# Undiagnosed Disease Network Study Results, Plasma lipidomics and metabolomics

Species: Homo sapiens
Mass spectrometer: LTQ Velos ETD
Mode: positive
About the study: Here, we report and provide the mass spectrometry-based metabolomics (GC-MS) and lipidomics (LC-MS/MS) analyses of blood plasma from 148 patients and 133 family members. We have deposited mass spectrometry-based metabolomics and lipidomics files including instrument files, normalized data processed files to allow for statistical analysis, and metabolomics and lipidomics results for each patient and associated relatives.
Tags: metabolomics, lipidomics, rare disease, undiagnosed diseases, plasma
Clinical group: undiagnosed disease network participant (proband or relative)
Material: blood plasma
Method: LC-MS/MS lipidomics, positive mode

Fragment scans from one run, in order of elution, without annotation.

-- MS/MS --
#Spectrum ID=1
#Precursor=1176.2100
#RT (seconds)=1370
333.0192 (61.14)
460.9761 (36.56)
925.8661 (36.63)
999.9059 (62.40)
1014.0448 (43.33)
1053.0182 (55.35)
1053.6335 (46.96)
1069.0940 (89.09)
1086.8950 (36.33)
1087.9211 (85.69)
1089.2974 (41.63)
1143.2274 (38.96)
1152.9772 (47.39)
1157.9642 (100.00)

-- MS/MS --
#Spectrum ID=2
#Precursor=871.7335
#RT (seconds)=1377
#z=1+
612.6050 (10.89)
659.3831 (14.53)
688.5011 (47.81)
787.4012 (14.40)
792.5876 (11.00)
800.6280 (31.14)
811.6072 (21.82)
812.5358 (77.50)
813.5103 (100.00)
825.5930 (10.59)
826.5439 (26.95)
835.9464 (14.21)
845.4401 (13.95)
853.6602 (9.58)

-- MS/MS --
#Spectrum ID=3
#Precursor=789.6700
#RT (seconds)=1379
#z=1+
184.0124 (100.00)
185.0181 (19.10)
186.0815 (3.98)
770.5748 (11.85)
771.6445 (7.17)

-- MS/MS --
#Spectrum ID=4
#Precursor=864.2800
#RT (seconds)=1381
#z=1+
184.0732 (7.14)
207.0688 (2.02)
221.0846 (2.26)
223.0636 (3.23)
237.0792 (100.00)
238.0798 (25.88)
239.0757 (21.83)
311.0980 (3.98)

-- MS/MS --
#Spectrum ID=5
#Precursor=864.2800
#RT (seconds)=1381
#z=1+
207.0263 (7.89)
208.0067 (3.35)
237.0111 (100.00)
238.0340 (28.20)
239.0475 (26.76)
311.0246 (8.76)
312.2103 (3.97)
313.0528 (3.86)
355.0241 (6.05)
356.1066 (4.89)
357.0840 (4.35)
371.0294 (6.66)
373.1009 (4.62)
447.0901 (6.52)

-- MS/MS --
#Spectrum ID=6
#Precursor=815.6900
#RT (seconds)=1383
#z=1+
184.0265 (100.00)
185.0179 (26.42)
186.0204 (8.41)
797.5822 (20.17)

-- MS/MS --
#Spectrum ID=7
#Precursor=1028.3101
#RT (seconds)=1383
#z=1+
163.0602 (4.59)
207.0687 (4.22)
223.0633 (4.91)
237.0790 (100.00)
238.0795 (22.19)
239.0755 (15.98)
311.0975 (4.74)

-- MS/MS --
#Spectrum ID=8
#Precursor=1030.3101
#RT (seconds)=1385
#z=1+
163.0608 (5.34)
223.0644 (2.30)
237.0790 (100.00)
238.0798 (36.79)
239.0755 (41.60)
240.0774 (4.96)
241.0726 (2.51)
311.0962 (4.00)
313.0971 (2.78)
633.1682 (2.20)
658.7798 (2.66)
806.3239 (2.01)

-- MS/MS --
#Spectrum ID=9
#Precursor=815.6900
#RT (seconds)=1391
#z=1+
184.0119 (100.00)
185.0290 (28.39)
186.0101 (8.17)
797.5877 (22.24)

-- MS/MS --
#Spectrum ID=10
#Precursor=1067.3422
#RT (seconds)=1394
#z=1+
843.3936 (3.94)
899.4556 (20.58)
955.5167 (100.00)
1011.5809 (12.38)

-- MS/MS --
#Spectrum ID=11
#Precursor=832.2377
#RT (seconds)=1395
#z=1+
147.0655 (13.92)
149.0447 (24.56)
221.0842 (48.80)
225.0427 (13.57)
239.0949 (11.09)
266.9987 (13.51)
281.0509 (52.64)
285.0094 (14.78)
299.0612 (24.55)
341.0175 (29.83)
355.0695 (100.00)
359.0282 (14.77)
400.9842 (13.57)
415.0363 (25.27)

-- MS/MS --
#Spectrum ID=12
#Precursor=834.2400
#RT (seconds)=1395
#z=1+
147.0654 (24.68)
149.0446 (46.24)
221.0842 (73.10)
225.0429 (21.37)
281.0508 (68.36)
282.0512 (25.46)
283.0482 (26.46)
299.0612 (32.67)
341.0172 (28.76)
355.0695 (100.00)
356.0702 (52.69)
357.0671 (72.46)
415.0364 (19.67)
417.0340 (22.08)

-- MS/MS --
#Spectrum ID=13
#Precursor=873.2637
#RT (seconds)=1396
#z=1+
184.2275 (15.05)
268.1692 (18.87)
551.6763 (20.56)
688.6956 (17.80)
689.5989 (14.28)
690.6165 (16.14)
726.9525 (22.68)
732.5376 (17.00)
813.5651 (100.00)
814.4539 (40.41)
842.9797 (25.07)
854.6370 (21.61)
855.6276 (14.67)
858.6497 (16.96)

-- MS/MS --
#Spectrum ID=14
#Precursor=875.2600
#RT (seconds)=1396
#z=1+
184.0436 (100.00)
399.3420 (3.04)
550.3684 (13.24)
564.6573 (3.35)
565.6113 (5.24)
577.2841 (3.53)
640.5154 (3.33)
673.2339 (3.02)
780.7352 (2.90)
814.7076 (3.74)
815.5129 (11.94)
816.6907 (37.67)
835.6301 (4.61)
836.6315 (3.27)

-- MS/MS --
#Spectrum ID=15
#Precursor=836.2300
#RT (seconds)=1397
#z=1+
149.0446 (25.83)
221.0840 (33.37)
223.0807 (17.81)
281.0505 (27.08)
282.0512 (17.90)
283.0477 (27.20)
343.0155 (17.72)
355.0693 (33.72)
356.0699 (30.10)
357.0670 (58.59)
358.0674 (22.49)
652.5989 (100.00)
653.6028 (25.42)
776.5908 (35.82)

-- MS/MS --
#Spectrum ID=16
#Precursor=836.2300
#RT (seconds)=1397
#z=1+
266.9200 (8.31)
268.9688 (7.25)
281.0480 (12.02)
282.0580 (10.26)
283.0275 (15.08)
355.0276 (39.65)
356.0460 (34.84)
357.0273 (72.66)
358.1232 (29.93)
359.0372 (23.28)
431.0251 (10.34)
505.0768 (11.06)
776.5460 (100.00)
777.5284 (46.14)

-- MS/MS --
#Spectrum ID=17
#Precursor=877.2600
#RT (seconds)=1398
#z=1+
184.1091 (100.00)
185.0828 (6.30)
495.2856 (5.81)
564.4606 (12.66)
577.5278 (6.92)
637.4384 (11.27)
760.7961 (10.68)
817.5449 (8.31)
818.7436 (6.20)
819.6114 (6.81)
835.5646 (6.27)
837.7450 (8.37)
853.7154 (8.29)
859.6713 (18.37)

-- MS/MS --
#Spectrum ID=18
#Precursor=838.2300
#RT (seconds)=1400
283.0430 (3.25)
355.0549 (3.17)
356.0406 (4.35)
357.0608 (12.67)
358.0401 (8.34)
359.0412 (9.39)
360.0826 (2.75)
507.0621 (2.05)
654.6047 (4.06)
778.5656 (100.00)
779.5386 (29.20)
838.2325 (12.96)

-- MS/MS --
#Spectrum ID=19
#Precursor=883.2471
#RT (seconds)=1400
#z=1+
104.1066 (11.95)
166.0623 (18.25)
184.0729 (77.73)
185.0774 (9.67)
279.1464 (100.00)
280.1502 (29.10)
404.3183 (15.09)
464.3406 (93.85)
465.3453 (12.60)
492.3673 (6.56)
640.5974 (11.63)
641.6037 (20.00)
764.5936 (15.25)
765.5898 (22.64)

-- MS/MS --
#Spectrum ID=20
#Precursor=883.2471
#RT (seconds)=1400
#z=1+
279.1141 (60.74)
280.1699 (16.16)
464.2741 (59.13)
465.3777 (21.61)
524.3629 (17.74)
525.3832 (6.42)
544.4141 (5.37)
822.5569 (64.79)
823.6002 (100.00)
824.5695 (96.68)
825.6407 (30.32)
846.2703 (8.84)
847.4517 (6.60)
865.5377 (9.57)

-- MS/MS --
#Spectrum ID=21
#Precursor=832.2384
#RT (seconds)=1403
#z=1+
147.0654 (15.27)
149.0446 (25.34)
221.0841 (50.78)
225.0425 (12.83)
239.0947 (10.23)
266.9987 (14.00)
281.0508 (51.03)
285.0093 (15.28)
299.0611 (26.00)
341.0173 (28.78)
355.0693 (100.00)
359.0283 (14.55)
400.9842 (13.45)
415.0362 (24.04)

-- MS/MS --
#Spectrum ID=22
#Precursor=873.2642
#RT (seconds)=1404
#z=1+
505.4221 (19.98)
513.5494 (13.22)
576.5081 (13.59)
597.5026 (13.39)
601.5461 (12.93)
631.8094 (14.86)
689.7078 (13.49)
812.7974 (45.73)
813.6415 (100.00)
814.5265 (61.47)
835.6545 (14.10)
838.5830 (34.38)
843.5181 (20.83)
855.8333 (32.03)

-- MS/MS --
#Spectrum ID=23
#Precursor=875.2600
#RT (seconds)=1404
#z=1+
184.0691 (26.56)
607.4932 (9.72)
670.4014 (6.12)
691.7105 (19.49)
692.6231 (11.33)
697.2137 (7.81)
736.7151 (7.47)
750.4456 (13.09)
770.4387 (10.82)
795.6950 (12.16)
815.4675 (100.00)
816.5867 (83.40)
840.6298 (7.30)
845.2277 (11.17)

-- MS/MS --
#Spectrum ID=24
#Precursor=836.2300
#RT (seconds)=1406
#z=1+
146.9814 (11.71)
149.0444 (6.63)
184.0731 (31.59)
221.0839 (11.43)
281.0500 (8.98)
283.0478 (9.37)
355.0694 (12.63)
356.0699 (8.22)
357.0674 (19.64)
358.0675 (6.93)
652.5986 (100.00)
653.6033 (35.50)
776.5911 (36.47)
777.5959 (14.04)

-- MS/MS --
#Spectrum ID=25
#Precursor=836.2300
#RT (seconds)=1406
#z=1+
184.0094 (3.19)
281.1864 (3.31)
283.0343 (4.78)
355.1500 (9.80)
356.1379 (8.40)
357.1112 (21.36)
358.1326 (7.56)
359.0525 (5.34)
431.0206 (2.43)
507.1479 (3.17)
652.6412 (5.42)
653.6973 (2.83)
776.5432 (100.00)
777.6413 (53.52)

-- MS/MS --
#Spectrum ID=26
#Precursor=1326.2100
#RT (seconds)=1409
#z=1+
1189.0238 (8.11)
1218.9724 (8.78)
1275.9319 (10.20)
1277.0363 (100.00)
1293.0693 (13.39)
1309.0974 (4.97)

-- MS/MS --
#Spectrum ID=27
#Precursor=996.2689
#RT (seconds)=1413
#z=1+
147.0656 (5.91)
149.0447 (12.62)
163.0605 (9.76)
221.0840 (17.13)
225.0435 (7.17)
237.0791 (100.00)
281.0505 (26.10)
299.0610 (10.35)
311.0974 (8.23)
341.0176 (23.05)
355.0694 (23.91)
359.0283 (10.02)
415.0358 (14.28)
429.0868 (8.83)

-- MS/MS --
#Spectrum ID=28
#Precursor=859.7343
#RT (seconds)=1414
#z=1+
91.0531 (2.61)
93.0698 (3.34)
131.0851 (3.84)
184.0731 (100.00)
185.0763 (3.39)
200.9376 (2.46)
201.1814 (2.42)
385.2731 (21.24)
386.2784 (19.98)
474.3674 (6.13)
475.3715 (4.68)
675.5103 (2.73)
706.4907 (2.34)
859.7402 (17.38)

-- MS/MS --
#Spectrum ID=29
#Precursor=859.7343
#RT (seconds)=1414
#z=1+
183.9906 (13.65)
385.2775 (20.34)
386.2987 (27.39)
474.2803 (94.34)
475.3311 (100.00)
718.5199 (5.19)
799.3161 (5.13)
800.6440 (8.45)
823.5901 (5.11)
829.4606 (4.39)
830.2585 (5.85)
841.6473 (46.00)
842.6893 (4.55)
859.7389 (18.64)

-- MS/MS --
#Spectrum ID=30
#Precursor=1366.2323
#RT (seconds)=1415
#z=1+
668.9896 (100.00)
749.3832 (54.48)
825.6855 (78.76)
937.0201 (34.79)
1040.5167 (31.78)
1173.1971 (42.98)
1174.2629 (74.12)
1245.9059 (86.34)
1277.3452 (25.67)
1279.1265 (74.33)
1335.0558 (23.57)
1347.0607 (43.92)
1348.2019 (34.93)
1352.1355 (23.63)

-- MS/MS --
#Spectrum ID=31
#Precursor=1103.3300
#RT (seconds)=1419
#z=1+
163.0600 (6.14)
207.0683 (4.82)
223.0635 (6.15)
237.0789 (100.00)
238.0794 (35.33)
239.0754 (22.25)
240.0763 (3.47)
281.0509 (2.53)
311.0976 (4.82)
312.0971 (2.47)
313.0950 (2.05)

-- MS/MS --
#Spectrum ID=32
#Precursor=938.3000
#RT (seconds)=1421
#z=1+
207.0683 (3.25)
221.0847 (3.13)
223.0643 (3.45)
237.0792 (100.00)
238.0797 (24.78)
239.0757 (19.25)
311.0976 (5.47)

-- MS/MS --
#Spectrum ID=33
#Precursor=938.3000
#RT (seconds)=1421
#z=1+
206.9608 (7.39)
237.0840 (100.00)
238.1062 (26.93)
239.0771 (29.15)
281.1463 (7.41)
311.1000 (9.89)
313.1413 (6.16)
355.0776 (4.61)
371.0870 (7.56)
372.0315 (3.67)
373.1927 (3.80)
385.1907 (3.67)
429.1203 (3.70)
459.1445 (4.27)

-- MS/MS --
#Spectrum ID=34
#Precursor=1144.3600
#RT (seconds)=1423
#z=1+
420.9829 (17.02)
658.5244 (7.55)
743.1067 (12.52)
781.6600 (8.58)
802.4446 (9.95)
804.6828 (8.62)
1010.2399 (9.80)
1056.0232 (100.00)
1062.5643 (5.70)
1084.6534 (29.65)
1086.7656 (15.99)
1091.9438 (10.89)
1097.9542 (27.90)
1099.4536 (6.37)

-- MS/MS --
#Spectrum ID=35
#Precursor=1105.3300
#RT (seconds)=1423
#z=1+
163.0604 (5.17)
207.0686 (3.30)
223.0638 (4.94)
224.0658 (2.19)
225.0564 (2.41)
237.0791 (100.00)
238.0797 (47.00)
239.0755 (44.68)
240.0769 (12.59)
241.0737 (3.03)
281.0523 (2.15)
311.0974 (4.43)
312.0978 (3.12)
313.0943 (2.79)

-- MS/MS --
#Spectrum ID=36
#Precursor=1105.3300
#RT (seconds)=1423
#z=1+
237.0940 (3.45)
239.0741 (2.40)
832.2515 (2.15)
833.3405 (2.26)
834.2764 (2.74)
1054.6202 (5.05)
1056.1187 (100.00)

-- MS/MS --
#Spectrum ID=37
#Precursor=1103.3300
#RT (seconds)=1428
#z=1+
98.9124 (2.66)
104.9296 (3.16)
158.8679 (2.46)
163.0605 (6.43)
166.1525 (2.53)
207.0671 (3.52)
223.0639 (3.59)
237.0792 (100.00)
238.0791 (38.75)
239.0762 (19.13)
240.0751 (5.57)
311.0974 (5.79)
752.2136 (2.58)
869.8098 (3.81)

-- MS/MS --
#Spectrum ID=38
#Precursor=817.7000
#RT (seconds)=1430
184.0046 (100.00)
184.9663 (28.37)
185.9440 (9.12)
671.5829 (3.78)
693.5131 (7.68)
799.6002 (21.11)

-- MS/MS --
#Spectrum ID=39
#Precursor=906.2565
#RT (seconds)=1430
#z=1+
147.0656 (19.62)
149.0448 (36.67)
221.0842 (72.80)
225.0428 (29.54)
266.9989 (18.33)
281.0511 (57.81)
285.0096 (20.04)
299.0614 (26.03)
341.0176 (89.89)
355.0695 (100.00)
359.0283 (44.78)
400.9843 (20.53)
415.0365 (19.36)
429.0884 (32.30)

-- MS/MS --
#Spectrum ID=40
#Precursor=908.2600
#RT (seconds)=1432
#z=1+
147.0656 (30.20)
149.0448 (60.45)
221.0842 (100.00)
225.0427 (39.09)
281.0509 (66.75)
299.0612 (30.71)
341.0175 (89.01)
342.0180 (42.97)
343.0153 (48.75)
355.0695 (99.22)
356.0704 (43.24)
357.0674 (52.00)
359.0282 (42.60)
429.0887 (26.61)

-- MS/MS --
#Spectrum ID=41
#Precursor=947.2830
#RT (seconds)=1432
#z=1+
280.0581 (23.62)
488.9706 (36.97)
826.3253 (59.63)
828.5637 (29.26)
864.7196 (56.36)
886.6879 (32.68)
888.4650 (83.87)
889.5092 (33.22)
894.1248 (46.84)
897.5539 (52.79)
910.7390 (30.48)
911.6671 (100.00)
917.4706 (37.23)
940.7108 (29.80)

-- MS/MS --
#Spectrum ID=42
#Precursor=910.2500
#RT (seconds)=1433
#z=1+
149.0446 (71.34)
221.0841 (95.56)
222.0844 (41.70)
223.0804 (52.39)
225.0430 (45.83)
281.0506 (55.62)
283.0483 (47.80)
341.0173 (73.83)
342.0178 (58.59)
343.0149 (96.97)
355.0694 (72.41)
356.0702 (55.37)
357.0674 (100.00)
361.0254 (48.78)

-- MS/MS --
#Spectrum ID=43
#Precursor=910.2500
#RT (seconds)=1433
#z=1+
283.0017 (11.64)
340.9462 (16.50)
341.9572 (17.19)
342.9627 (25.66)
354.9908 (32.32)
355.9958 (27.37)
356.9924 (52.25)
358.0217 (16.43)
358.9655 (12.51)
429.0198 (42.75)
430.0311 (41.38)
430.9947 (100.00)
432.0060 (46.14)
432.9855 (40.84)

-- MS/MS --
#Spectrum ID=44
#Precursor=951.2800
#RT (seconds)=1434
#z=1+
548.4551 (39.62)
835.6521 (28.18)
866.5760 (100.00)
869.7032 (37.57)
878.0626 (26.38)
888.1182 (21.63)
890.9615 (24.35)
891.7062 (30.18)
892.5937 (22.87)
893.6154 (69.88)
913.5986 (23.59)
920.7373 (49.44)
933.6416 (47.96)
935.2576 (37.57)

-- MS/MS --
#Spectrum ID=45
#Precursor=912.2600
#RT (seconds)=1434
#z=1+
149.0443 (88.31)
221.0842 (62.25)
223.0801 (76.75)
283.0482 (74.65)
342.0186 (65.27)
343.0145 (85.50)
344.0166 (66.32)
345.0106 (59.80)
356.0717 (63.27)
357.0680 (100.00)
358.0681 (56.27)
359.0657 (77.80)
896.1856 (58.93)
897.1862 (67.16)

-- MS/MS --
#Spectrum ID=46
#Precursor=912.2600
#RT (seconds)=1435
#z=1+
342.9815 (33.79)
343.9515 (19.93)
344.9488 (19.66)
355.0060 (21.92)
356.0233 (28.89)
357.0245 (61.56)
358.0257 (35.52)
358.9944 (35.55)
429.0206 (18.56)
430.0297 (39.92)
431.0278 (100.00)
432.0184 (83.61)
433.0052 (91.96)
434.0044 (31.30)

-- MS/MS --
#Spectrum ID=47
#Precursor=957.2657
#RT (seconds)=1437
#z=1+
108.9397 (3.11)
172.8149 (2.64)
252.2683 (8.99)
254.9077 (3.79)
264.2682 (100.00)
265.2732 (9.77)
274.0958 (3.70)
282.2781 (12.24)
432.3328 (3.28)
546.9462 (3.64)
632.6213 (4.45)
762.6592 (3.56)
911.9670 (3.40)

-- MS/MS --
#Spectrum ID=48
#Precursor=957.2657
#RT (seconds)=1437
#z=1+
265.2976 (10.08)
550.4454 (8.39)
614.6129 (100.00)
615.6862 (26.71)
616.6628 (17.96)
632.6660 (74.80)
633.6459 (33.11)
794.4923 (9.12)
838.7062 (10.39)
874.5852 (7.37)
910.8135 (14.71)
911.8070 (13.51)
938.7883 (9.20)
939.7607 (17.94)

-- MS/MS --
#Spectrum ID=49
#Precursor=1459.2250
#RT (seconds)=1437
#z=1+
1159.8638 (11.00)
1173.9576 (7.09)
1233.8354 (19.82)
1246.9338 (8.06)
1247.8998 (32.67)
1262.0458 (6.56)
1321.1226 (8.50)
1321.9293 (33.15)
1335.1639 (19.02)
1335.9805 (100.00)
1351.7833 (25.22)
1409.9810 (34.35)
1423.9923 (19.41)
1426.0995 (8.34)

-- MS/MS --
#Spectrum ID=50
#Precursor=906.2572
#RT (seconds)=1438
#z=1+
147.0653 (16.22)
149.0446 (37.45)
207.0320 (17.65)
221.0840 (76.37)
225.0425 (28.10)
281.0507 (55.37)
285.0093 (20.35)
299.0612 (30.03)
341.0172 (91.31)
355.0692 (100.00)
359.0278 (43.07)
400.9838 (18.88)
415.0367 (17.27)
429.0877 (32.71)

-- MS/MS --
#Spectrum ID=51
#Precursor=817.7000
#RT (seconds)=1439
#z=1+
184.0140 (100.00)
184.9967 (26.95)
186.0523 (8.52)
798.8846 (2.43)
799.6137 (21.62)

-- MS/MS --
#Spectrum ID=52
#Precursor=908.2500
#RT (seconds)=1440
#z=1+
147.0654 (28.78)
149.0447 (56.59)
207.0320 (26.68)
221.0840 (100.00)
225.0426 (39.55)
281.0510 (64.89)
299.0613 (29.47)
341.0172 (85.50)
342.0181 (39.53)
343.0150 (44.85)
355.0695 (86.77)
356.0705 (44.12)
357.0671 (51.07)
359.0279 (36.04)

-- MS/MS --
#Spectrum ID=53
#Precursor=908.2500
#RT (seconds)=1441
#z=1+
221.0856 (6.56)
266.9360 (12.42)
281.0047 (14.76)
282.0430 (6.92)
283.0152 (7.37)
341.0219 (31.86)
341.9788 (19.47)
342.9633 (16.42)
355.0020 (76.17)
356.0245 (33.76)
357.0048 (38.43)
429.0217 (92.48)
430.0307 (71.04)
431.0245 (100.00)

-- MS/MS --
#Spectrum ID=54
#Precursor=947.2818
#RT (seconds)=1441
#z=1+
807.7593 (9.85)
815.4943 (100.00)
816.1649 (6.07)
816.7866 (12.35)
837.8508 (9.17)
863.7579 (16.21)
869.6028 (16.76)
883.0198 (35.70)
905.5142 (13.43)
918.6994 (8.92)
927.1652 (14.37)
928.7358 (46.46)
930.2628 (40.15)
932.4883 (20.97)

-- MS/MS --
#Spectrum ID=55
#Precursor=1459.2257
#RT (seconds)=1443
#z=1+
1058.9331 (20.90)
1188.9965 (35.64)
1235.7446 (29.96)
1248.9113 (32.40)
1249.6417 (41.43)
1263.8391 (19.19)
1322.9208 (34.62)
1323.8708 (100.00)
1337.8479 (46.02)
1338.4803 (18.15)
1410.6177 (18.59)
1412.0765 (50.39)
1425.9641 (29.98)
1443.4868 (34.74)

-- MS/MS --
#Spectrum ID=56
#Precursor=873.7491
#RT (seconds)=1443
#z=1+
526.3854 (59.15)
594.4756 (27.48)
599.4924 (44.33)
779.3270 (25.15)
789.5894 (33.71)
793.6264 (24.41)
814.5494 (34.89)
815.5775 (83.60)
837.8288 (32.23)
838.7612 (63.50)
844.6771 (52.24)
855.5908 (100.00)
856.4432 (43.14)
857.5778 (24.03)

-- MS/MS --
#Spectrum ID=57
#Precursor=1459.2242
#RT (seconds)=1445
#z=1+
1026.9606 (24.07)
1147.0044 (20.36)
1158.5366 (10.66)
1234.9240 (58.25)
1248.2487 (8.70)
1249.0619 (28.03)
1323.0532 (64.65)
1337.0830 (100.00)
1410.9376 (90.09)
1411.8167 (10.96)
1414.8163 (10.86)
1425.0554 (31.59)
1427.0382 (15.89)
1429.2013 (19.56)

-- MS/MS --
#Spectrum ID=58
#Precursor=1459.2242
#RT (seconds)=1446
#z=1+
1159.9459 (12.34)
1233.8218 (27.17)
1246.9139 (12.02)
1247.9369 (35.28)
1262.0405 (10.57)
1321.0072 (13.15)
1321.9822 (70.07)
1335.1606 (25.95)
1336.0009 (100.00)
1351.9855 (38.09)
1410.0531 (55.62)
1423.9393 (17.96)
1426.0200 (13.84)
1442.0513 (11.66)

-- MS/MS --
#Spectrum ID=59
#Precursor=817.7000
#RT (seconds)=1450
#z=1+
184.0227 (100.00)
185.0236 (27.44)
186.0608 (9.89)
799.7239 (22.00)

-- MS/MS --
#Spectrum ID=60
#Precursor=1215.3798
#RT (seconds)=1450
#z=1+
632.4410 (42.50)
837.7264 (39.30)
838.6814 (85.48)
1038.7804 (100.00)
1052.9352 (43.91)
1070.4291 (19.08)
1127.0413 (35.92)
1127.9950 (44.76)
1156.6930 (26.78)
1181.0731 (34.45)
1196.7819 (35.55)

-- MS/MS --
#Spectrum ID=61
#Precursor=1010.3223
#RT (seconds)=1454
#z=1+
236.9818 (100.00)
280.9873 (4.04)
311.0324 (11.83)
340.9807 (4.52)
354.9583 (11.07)
370.9783 (9.22)
385.0821 (5.64)
429.0013 (5.86)
445.0460 (4.18)
459.1031 (5.26)
533.0878 (4.29)
606.9979 (6.03)
681.0729 (3.34)
903.1717 (3.85)

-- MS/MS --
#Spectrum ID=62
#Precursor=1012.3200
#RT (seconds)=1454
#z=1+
207.0323 (2.01)
207.0691 (2.73)
221.0844 (2.76)
223.0633 (3.18)
237.0792 (100.00)
238.0794 (20.86)
239.0758 (17.40)
311.0993 (5.88)

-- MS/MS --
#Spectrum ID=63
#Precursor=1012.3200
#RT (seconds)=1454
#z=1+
237.0476 (100.00)
238.0513 (30.00)
238.9939 (19.41)
281.0677 (5.26)
311.1042 (14.23)
312.1109 (5.16)
355.0402 (10.17)
356.0424 (4.69)
371.3102 (7.28)
372.1755 (5.20)
385.2073 (6.46)
430.1003 (6.19)
683.2554 (6.79)
980.3185 (6.24)

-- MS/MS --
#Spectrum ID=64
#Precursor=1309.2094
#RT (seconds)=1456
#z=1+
1026.8496 (4.10)
1100.1394 (3.26)
1100.9552 (9.53)
1114.3597 (2.28)
1115.0887 (6.77)
1187.5126 (2.15)
1188.8865 (44.60)
1203.0483 (2.22)
1276.9174 (100.00)
1277.6622 (5.33)
1293.0883 (16.64)

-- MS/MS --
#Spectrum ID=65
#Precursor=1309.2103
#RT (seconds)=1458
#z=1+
1025.9109 (4.27)
1099.0166 (3.42)
1099.8311 (9.87)
1113.2700 (2.66)
1113.9229 (8.36)
1187.0010 (5.96)
1187.8895 (46.78)
1201.9266 (3.62)
1275.8705 (100.00)
1277.0844 (2.35)
1291.8376 (25.07)

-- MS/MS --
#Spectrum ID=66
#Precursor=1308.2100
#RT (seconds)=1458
1024.9176 (3.27)
1098.9243 (16.30)
1113.0234 (7.48)
1186.9320 (55.81)
1201.1592 (3.13)
1274.9449 (100.00)
1290.4171 (3.46)
1291.1085 (19.37)

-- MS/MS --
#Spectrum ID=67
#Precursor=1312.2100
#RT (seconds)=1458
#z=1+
968.3517 (2.19)
1101.6417 (4.38)
1102.7589 (7.09)
1115.0590 (2.16)
1117.0283 (6.35)
1189.2372 (3.63)
1190.0896 (8.52)
1191.0709 (44.48)
1204.2606 (2.50)
1278.3893 (20.06)
1279.0376 (100.00)
1280.0464 (2.55)
1294.1267 (3.63)
1295.0597 (20.48)

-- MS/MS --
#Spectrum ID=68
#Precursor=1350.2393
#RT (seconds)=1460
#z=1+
646.5126 (26.12)
654.5458 (9.58)
865.6191 (35.69)
1142.4589 (16.96)
1173.9514 (28.47)
1174.9401 (100.00)
1197.4862 (5.45)
1232.8893 (9.92)
1261.7521 (26.73)
1262.9902 (76.56)
1300.9020 (23.82)
1335.1421 (13.37)

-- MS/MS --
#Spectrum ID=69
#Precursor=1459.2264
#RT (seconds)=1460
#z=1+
938.8973 (11.64)
1013.0383 (16.46)
1160.8130 (23.30)
1235.2350 (11.17)
1248.9855 (21.51)
1321.8875 (11.53)
1323.0630 (100.00)
1337.0741 (26.34)
1353.1036 (22.58)
1410.3646 (16.19)
1410.9913 (17.63)
1424.4478 (10.86)
1425.0856 (21.64)
1426.4729 (16.69)

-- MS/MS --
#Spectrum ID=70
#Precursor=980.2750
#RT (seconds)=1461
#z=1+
147.0653 (28.25)
149.0446 (54.59)
207.0319 (21.02)
221.0840 (85.30)
225.0424 (37.52)
239.0947 (19.04)
281.0507 (100.00)
285.0093 (20.46)
299.0610 (46.48)
341.0172 (95.85)
355.0691 (77.10)
359.0278 (43.31)
415.0357 (40.53)
429.0881 (22.84)

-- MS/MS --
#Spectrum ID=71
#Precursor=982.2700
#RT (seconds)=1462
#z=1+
147.0653 (36.91)
149.0444 (75.15)
207.0320 (29.17)
221.0839 (99.66)
225.0425 (44.04)
281.0505 (100.00)
299.0609 (45.24)
341.0170 (83.11)
342.0178 (35.08)
343.0151 (31.40)
355.0687 (67.24)
356.0701 (32.74)
357.0668 (31.08)
359.0282 (37.52)

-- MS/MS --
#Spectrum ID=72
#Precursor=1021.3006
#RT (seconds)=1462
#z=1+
710.4116 (10.68)
847.6838 (14.67)
917.4116 (18.11)
936.4417 (31.55)
946.5246 (18.52)
961.5562 (100.00)
962.7495 (73.13)
963.5964 (22.16)
970.7595 (19.94)
985.9430 (83.96)
1002.8121 (13.48)
1003.9400 (38.70)
1008.4730 (19.76)
1013.6016 (19.68)

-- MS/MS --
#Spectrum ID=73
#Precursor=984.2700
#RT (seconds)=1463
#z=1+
147.0656 (41.19)
149.0445 (81.15)
221.0840 (100.00)
222.0842 (40.23)
281.0505 (80.62)
282.0518 (43.46)
283.0481 (60.50)
299.0614 (45.58)
341.0166 (57.91)
342.0169 (48.93)
343.0151 (64.79)
355.0689 (47.36)
356.0704 (35.96)
357.0670 (42.41)

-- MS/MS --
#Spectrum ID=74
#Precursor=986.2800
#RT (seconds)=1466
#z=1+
280.9406 (61.32)
281.9657 (48.14)
282.9583 (96.60)
283.9331 (39.16)
342.9216 (40.28)
356.9601 (52.92)
357.9813 (35.25)
429.9947 (45.51)
430.9970 (100.00)
431.9615 (66.20)
432.9554 (76.33)
504.9838 (55.87)
505.9971 (58.53)
506.9924 (69.53)

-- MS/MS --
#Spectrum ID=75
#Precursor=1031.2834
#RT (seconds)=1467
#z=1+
281.3100 (50.07)
339.2249 (49.53)
751.5773 (100.00)
771.4746 (49.66)
854.7297 (56.22)
866.6499 (72.26)
942.6310 (64.09)
946.9950 (99.21)
972.4327 (69.11)
982.5051 (45.89)
983.7897 (67.34)
992.6674 (47.22)
999.7855 (62.47)
1016.8949 (72.36)

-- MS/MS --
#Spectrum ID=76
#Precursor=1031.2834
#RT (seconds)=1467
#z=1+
755.6200 (32.31)
756.5684 (33.68)
837.6377 (100.00)
851.8021 (48.33)
853.5764 (32.10)
879.7869 (30.07)
911.5881 (25.76)
971.2236 (37.84)
972.2090 (32.43)
972.8431 (63.36)
982.1216 (41.09)
985.5246 (32.19)
1012.8191 (55.95)
1014.2415 (82.85)

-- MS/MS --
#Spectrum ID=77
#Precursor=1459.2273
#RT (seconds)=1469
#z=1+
1160.0326 (8.52)
1234.0034 (13.55)
1248.0195 (44.41)
1261.5629 (10.44)
1262.2068 (13.66)
1322.0300 (37.33)
1335.5452 (54.64)
1336.1691 (100.00)
1351.4945 (8.09)
1352.2301 (15.93)
1409.9744 (21.30)
1423.2700 (7.75)
1424.1129 (48.61)
1425.9016 (17.46)

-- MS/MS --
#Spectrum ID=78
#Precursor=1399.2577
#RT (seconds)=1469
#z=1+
1101.0447 (14.55)
1115.0516 (9.01)
1174.9929 (17.72)
1187.4111 (9.05)
1188.1801 (10.03)
1189.1056 (34.11)
1203.2079 (6.56)
1263.0574 (20.84)
1276.4861 (50.78)
1277.1305 (100.00)
1292.2454 (8.73)
1293.0778 (28.17)
1351.1238 (33.84)
1365.2129 (24.10)

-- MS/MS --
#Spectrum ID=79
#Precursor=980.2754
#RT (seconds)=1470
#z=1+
147.0654 (29.86)
149.0447 (57.03)
207.0319 (24.39)
221.0841 (83.59)
225.0425 (38.06)
239.0949 (17.64)
266.9988 (18.25)
281.0508 (100.00)
299.0610 (48.27)
341.0174 (97.31)
355.0692 (78.86)
359.0280 (47.71)
415.0360 (39.72)
429.0884 (21.78)

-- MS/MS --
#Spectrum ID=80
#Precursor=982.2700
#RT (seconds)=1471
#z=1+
147.0654 (33.59)
149.0446 (55.62)
207.0317 (25.83)
221.0839 (100.00)
225.0428 (42.77)
281.0505 (95.31)
282.0508 (25.42)
299.0611 (43.04)
341.0176 (70.90)
342.0182 (26.64)
355.0694 (60.21)
356.0712 (27.71)
359.0288 (28.08)
415.0348 (28.96)

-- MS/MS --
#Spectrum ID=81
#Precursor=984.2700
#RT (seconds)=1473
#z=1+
281.1464 (63.82)
282.0515 (36.67)
283.0508 (69.58)
343.0548 (28.56)
355.1093 (38.04)
356.1196 (38.53)
429.0888 (57.08)
430.1302 (57.32)
431.1177 (100.00)
432.0779 (36.35)
504.1852 (41.72)
505.2070 (64.70)
506.1027 (38.50)
507.1066 (41.65)

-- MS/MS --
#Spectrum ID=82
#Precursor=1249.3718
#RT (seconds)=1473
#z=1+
149.0446 (3.23)
163.0605 (4.78)
207.0322 (2.30)
207.0676 (3.75)
221.0849 (2.43)
223.0641 (7.94)
225.0434 (3.57)
237.0791 (100.00)
238.0797 (21.39)
239.0758 (10.61)
281.0511 (3.79)
311.0977 (6.20)
312.0966 (2.15)
725.0292 (2.02)

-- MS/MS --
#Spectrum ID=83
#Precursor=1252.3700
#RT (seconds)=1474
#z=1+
105.8783 (4.18)
149.0440 (6.98)
207.0702 (5.49)
221.2114 (4.36)
223.0638 (8.04)
237.0792 (100.00)
238.0792 (31.74)
239.0757 (24.76)
311.0992 (5.77)
331.8599 (4.89)
528.9021 (4.44)
608.4673 (4.86)
689.1053 (4.23)
1229.4663 (4.46)

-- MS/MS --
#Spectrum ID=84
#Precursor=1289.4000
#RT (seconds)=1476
1039.2974 (27.35)
1172.9272 (62.11)
1174.0516 (41.03)
1204.4716 (83.13)
1226.6670 (53.23)
1229.5712 (11.20)
1232.2665 (93.31)
1256.5493 (61.87)
1271.5234 (100.00)
1273.0717 (62.76)
1283.3103 (37.06)

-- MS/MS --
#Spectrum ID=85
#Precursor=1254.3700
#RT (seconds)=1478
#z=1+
981.2396 (3.53)
982.1855 (2.71)
983.1458 (3.97)
1132.8746 (2.59)
1204.3666 (24.81)
1205.2113 (100.00)
1221.0341 (6.80)

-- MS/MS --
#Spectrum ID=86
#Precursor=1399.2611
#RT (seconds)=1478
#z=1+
1100.7827 (17.64)
1174.7571 (10.71)
1188.4163 (20.30)
1189.0706 (47.75)
1262.2886 (10.20)
1262.9957 (13.82)
1276.2491 (34.38)
1277.0195 (100.00)
1292.2792 (8.47)
1293.0526 (20.98)
1312.0186 (8.01)
1351.0958 (13.11)
1364.6562 (22.35)
1365.2773 (16.39)

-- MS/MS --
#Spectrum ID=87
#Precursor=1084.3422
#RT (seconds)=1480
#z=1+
237.0221 (100.00)
238.0573 (28.71)
281.0477 (5.37)
311.0505 (17.58)
312.0331 (7.93)
340.9959 (6.77)
355.0900 (11.96)
356.0206 (5.51)
371.1044 (7.76)
385.1384 (6.39)
429.1235 (6.94)
459.1294 (7.12)
682.1079 (5.67)
755.9582 (6.02)

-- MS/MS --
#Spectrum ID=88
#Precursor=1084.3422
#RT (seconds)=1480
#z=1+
236.9514 (100.00)
280.9312 (7.35)
310.9778 (20.98)
340.9789 (4.88)
354.9511 (13.57)
370.9535 (10.58)
385.0311 (7.85)
428.9731 (7.26)
444.9745 (7.14)
459.0853 (6.20)
607.0302 (7.52)
681.1304 (6.70)
755.0016 (5.73)
829.0020 (4.79)

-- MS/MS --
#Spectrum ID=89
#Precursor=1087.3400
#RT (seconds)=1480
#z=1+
163.0604 (2.88)
207.0316 (2.12)
207.0685 (4.75)
221.0841 (3.67)
223.0639 (6.24)
225.0442 (2.72)
237.0792 (100.00)
238.0798 (37.26)
239.0758 (22.17)
240.0768 (3.96)
281.0510 (2.35)
311.0981 (5.07)
312.0993 (2.34)

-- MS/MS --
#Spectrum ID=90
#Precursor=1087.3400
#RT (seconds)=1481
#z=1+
236.9707 (100.00)
237.9953 (45.53)
238.9625 (32.71)
280.8992 (7.21)
310.9611 (12.65)
312.0378 (8.17)
313.0493 (6.63)
354.9568 (7.40)
355.9529 (8.11)
356.9816 (7.11)
371.0416 (8.24)
372.0717 (6.22)
373.0264 (5.87)
608.1797 (5.64)

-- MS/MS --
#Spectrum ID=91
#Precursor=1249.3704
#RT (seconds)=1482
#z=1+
311.1207 (2.82)
904.2039 (3.27)
977.2327 (2.65)
978.1547 (6.52)
1039.9532 (4.26)
1053.9154 (3.16)
1128.0228 (8.38)
1186.0336 (2.74)
1199.0823 (15.11)
1200.1144 (100.00)
1215.9489 (14.88)
1232.0773 (4.34)
